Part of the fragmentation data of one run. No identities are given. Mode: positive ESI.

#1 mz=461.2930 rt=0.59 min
| m/z | rel. int. |
|---|---|
| 83.0623 | 4 |
| 95.0650 | 7 |
| 110.0744 | 100 |
| 111.0744 | 6 |
| 178.1381 | 23 |
| 183.1518 | 9 |
| 206.1328 | 9 |
| 223.1575 | 18 |
| 330.1943 | 5 |

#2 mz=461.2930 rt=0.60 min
| m/z | rel. int. |
|---|---|
| 70.0677 | 15 |
| 90.9806 | 57 |
| 100.1157 | 12 |
| 110.0733 | 100 |
| 158.9639 | 15 |
| 178.1301 | 14 |
| 195.1099 | 12 |
| 223.1620 | 13 |
| 231.1050 | 14 |
| 301.0737 | 14 |

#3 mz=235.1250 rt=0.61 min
| m/z | rel. int. |
|---|---|
| 93.0478 | 17 |
| 110.0743 | 100 |
| 111.0762 | 5 |
| 162.1056 | 11 |
| 235.1225 | 5 |

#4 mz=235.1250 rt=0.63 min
| m/z | rel. int. |
|---|---|
| 93.0477 | 17 |
| 110.0743 | 100 |
| 111.0764 | 7 |
| 162.1058 | 11 |
| 235.1226 | 6 |

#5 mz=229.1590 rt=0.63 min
| m/z | rel. int. |
|---|---|
| 70.0679 | 64 |
| 86.0990 | 100 |
| 93.0734 | 11 |
| 108.0588 | 13 |
| 109.0806 | 20 |
| 117.0680 | 30 |
| 128.0663 | 18 |
| 130.0672 | 19 |
| 136.0566 | 16 |
| 147.0937 | 12 |

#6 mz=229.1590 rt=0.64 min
| m/z | rel. int. |
|---|---|
| 70.0689 | 100 |
| 72.0840 | 9 |
| 81.0478 | 19 |
| 81.0593 | 9 |
| 86.1010 | 35 |
| 95.0642 | 24 |
| 108.0802 | 7 |
| 136.0578 | 11 |
| 144.0909 | 9 |
| 182.0793 | 12 |

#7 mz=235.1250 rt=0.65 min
| m/z | rel. int. |
|---|---|
| 93.0477 | 16 |
| 110.0743 | 100 |
| 111.0768 | 6 |
| 154.0766 | 4 |
| 162.1058 | 12 |
| 235.1225 | 5 |

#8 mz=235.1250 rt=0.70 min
| m/z | rel. int. |
|---|---|
| 93.0478 | 16 |
| 110.0745 | 100 |
| 111.0766 | 5 |
| 162.1061 | 12 |
| 235.1221 | 5 |

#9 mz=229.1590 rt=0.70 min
| m/z | rel. int. |
|---|---|
| 69.0739 | 12 |
| 70.0679 | 100 |
| 72.0844 | 8 |
| 86.1002 | 26 |
| 97.0797 | 10 |
| 108.0830 | 8 |
| 130.0706 | 11 |
| 138.0941 | 9 |
| 144.0840 | 8 |
| 154.0671 | 10 |

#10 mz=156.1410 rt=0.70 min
| m/z | rel. int. |
|---|---|
| 70.0686 | 4 |
| 81.0476 | 100 |
| 115.0563 | 6 |
| 117.0593 | 5 |
| 130.0686 | 21 |
| 138.0692 | 10 |
| 143.0755 | 5 |

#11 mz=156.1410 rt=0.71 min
| m/z | rel. int. |
|---|---|
| 70.0683 | 11 |
| 81.0476 | 100 |
| 82.0505 | 5 |
| 115.0563 | 7 |
| 117.0585 | 5 |
| 130.0687 | 29 |
| 138.0697 | 13 |

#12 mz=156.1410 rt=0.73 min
| m/z | rel. int. |
|---|---|
| 70.0677 | 20 |
| 77.0403 | 5 |
| 80.0527 | 5 |
| 81.0476 | 100 |
| 89.0380 | 6 |
| 115.0566 | 12 |
| 117.0616 | 6 |
| 130.0681 | 52 |
| 138.0706 | 12 |
| 143.0769 | 6 |

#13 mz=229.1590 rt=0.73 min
| m/z | rel. int. |
|---|---|
| 70.0676 | 100 |
| 84.0490 | 12 |
| 86.0995 | 28 |
| 103.0612 | 10 |
| 115.0514 | 13 |
| 121.0776 | 10 |
| 130.0638 | 15 |
| 135.0868 | 10 |
| 143.0735 | 10 |
| 158.0866 | 12 |

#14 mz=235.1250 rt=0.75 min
| m/z | rel. int. |
|---|---|
| 70.0679 | 8 |
| 81.0475 | 14 |
| 82.0551 | 15 |
| 83.0630 | 24 |
| 93.0475 | 30 |
| 110.0741 | 100 |
| 111.0763 | 5 |
| 118.0685 | 7 |
| 119.0752 | 14 |
| 162.1060 | 6 |

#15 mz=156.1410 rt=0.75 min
| m/z | rel. int. |
|---|---|
| 70.0672 | 28 |
| 80.0520 | 8 |
| 81.0472 | 100 |
| 82.0503 | 8 |
| 84.0829 | 8 |
| 115.0571 | 18 |
| 130.0684 | 58 |
| 132.0841 | 5 |
| 138.0694 | 15 |
| 143.0768 | 6 |

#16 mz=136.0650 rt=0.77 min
| m/z | rel. int. |
|---|---|
| 67.0305 | 8 |
| 82.0421 | 16 |
| 92.0279 | 44 |
| 94.0421 | 21 |
| 110.0377 | 33 |
| 119.0374 | 100 |
| 120.0252 | 5 |
| 120.0427 | 6 |
| 136.0663 | 6 |

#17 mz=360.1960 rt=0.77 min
| m/z | rel. int. |
|---|---|
| 70.0679 | 100 |
| 71.0713 | 6 |
| 98.0600 | 8 |
| 104.0548 | 11 |
| 111.0812 | 6 |
| 124.1004 | 7 |
| 135.0948 | 8 |
| 142.1259 | 70 |
| 156.1386 | 8 |
| 229.1596 | 15 |

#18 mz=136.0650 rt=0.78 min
| m/z | rel. int. |
|---|---|
| 82.0439 | 14 |
| 92.0268 | 27 |
| 94.0422 | 13 |
| 110.0376 | 36 |
| 119.0382 | 100 |
| 120.0212 | 4 |
| 120.0388 | 5 |
| 136.0659 | 4 |

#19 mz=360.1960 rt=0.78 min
| m/z | rel. int. |
|---|---|
| 70.0677 | 100 |
| 104.0545 | 20 |
| 120.0839 | 10 |
| 124.1128 | 8 |
| 125.0691 | 5 |
| 142.1280 | 55 |
| 176.9858 | 5 |
| 229.1591 | 11 |
| 230.9922 | 5 |
| 263.1415 | 9 |

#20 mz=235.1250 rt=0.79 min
| m/z | rel. int. |
|---|---|
| 70.0677 | 6 |
| 81.0476 | 13 |
| 82.0552 | 13 |
| 83.0635 | 20 |
| 93.0478 | 26 |
| 110.0741 | 100 |
| 111.0772 | 4 |
| 118.0676 | 6 |
| 119.0754 | 10 |
| 162.1054 | 6 |

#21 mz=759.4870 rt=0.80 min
| m/z | rel. int. |
|---|---|
| 180.1168 | 100 |
| 181.1196 | 8 |
| 229.1589 | 29 |
| 275.1900 | 5 |
| 293.2016 | 19 |
| 321.1977 | 19 |

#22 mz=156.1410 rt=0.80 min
| m/z | rel. int. |
|---|---|
| 70.0681 | 100 |
| 81.0481 | 71 |
| 82.0679 | 29 |
| 84.0072 | 10 |
| 95.0644 | 10 |
| 103.0558 | 17 |
| 115.0561 | 22 |
| 130.0672 | 24 |
| 138.0674 | 15 |
| 143.0753 | 18 |

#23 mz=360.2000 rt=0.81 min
| m/z | rel. int. |
|---|---|
| 70.0676 | 100 |
| 71.0738 | 6 |
| 98.0651 | 8 |
| 105.0549 | 6 |
| 107.0540 | 7 |
| 125.0744 | 9 |
| 132.0853 | 9 |
| 142.1271 | 96 |
| 195.1164 | 11 |
| 263.1440 | 8 |

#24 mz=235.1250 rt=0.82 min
| m/z | rel. int. |
|---|---|
| 70.0679 | 7 |
| 81.0471 | 12 |
| 82.0552 | 10 |
| 83.0629 | 18 |
| 93.0477 | 25 |
| 110.0742 | 100 |
| 111.0771 | 6 |
| 118.0691 | 4 |
| 119.0755 | 5 |
| 162.1073 | 4 |

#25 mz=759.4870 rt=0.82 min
| m/z | rel. int. |
|---|---|
| 180.1169 | 100 |
| 181.1198 | 7 |
| 229.1588 | 30 |
| 275.1921 | 6 |
| 293.2022 | 20 |
| 321.1973 | 21 |

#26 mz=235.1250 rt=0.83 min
| m/z | rel. int. |
|---|---|
| 70.0677 | 9 |
| 81.0476 | 11 |
| 82.0555 | 13 |
| 83.0629 | 24 |
| 91.0570 | 7 |
| 93.0477 | 24 |
| 103.0565 | 6 |
| 110.0741 | 100 |
| 118.0678 | 21 |
| 119.0763 | 30 |

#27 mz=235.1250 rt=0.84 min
| m/z | rel. int. |
|---|---|
| 81.0477 | 9 |
| 82.0547 | 14 |
| 83.0634 | 19 |
| 91.0575 | 18 |
| 93.0476 | 26 |
| 103.0563 | 14 |
| 110.0743 | 100 |
| 118.0678 | 48 |
| 119.0758 | 72 |
| 120.0820 | 12 |

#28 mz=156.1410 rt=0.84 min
| m/z | rel. int. |
|---|---|
| 70.0678 | 100 |
| 71.0726 | 16 |
| 77.0439 | 23 |
| 80.0532 | 13 |
| 81.0477 | 32 |
| 81.0585 | 14 |
| 82.0688 | 18 |
| 84.0841 | 20 |
| 98.0990 | 14 |
| 130.0658 | 18 |

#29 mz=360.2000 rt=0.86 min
| m/z | rel. int. |
|---|---|
| 70.0686 | 100 |
| 107.0488 | 11 |
| 117.9803 | 10 |
| 140.1102 | 18 |
| 142.1279 | 97 |
| 167.1231 | 11 |
| 211.1552 | 19 |
| 217.1436 | 11 |
| 229.1515 | 14 |
| 303.1464 | 11 |

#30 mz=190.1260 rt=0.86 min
| m/z | rel. int. |
|---|---|
| 77.0407 | 14 |
| 85.0777 | 6 |
| 91.0567 | 40 |
| 92.0625 | 8 |
| 103.0580 | 21 |
| 115.0574 | 13 |
| 118.0686 | 100 |
| 119.0741 | 44 |
| 130.0694 | 11 |
| 134.0958 | 9 |

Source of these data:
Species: Bacillus velezensis and Burkholderia glumae
Acquired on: Xevo G2 Q-Tof
Preparation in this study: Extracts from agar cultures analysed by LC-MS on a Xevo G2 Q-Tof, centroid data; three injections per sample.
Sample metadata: treatment: co-culture with B. glumae; setting: co-culture zone, pathogen side
Data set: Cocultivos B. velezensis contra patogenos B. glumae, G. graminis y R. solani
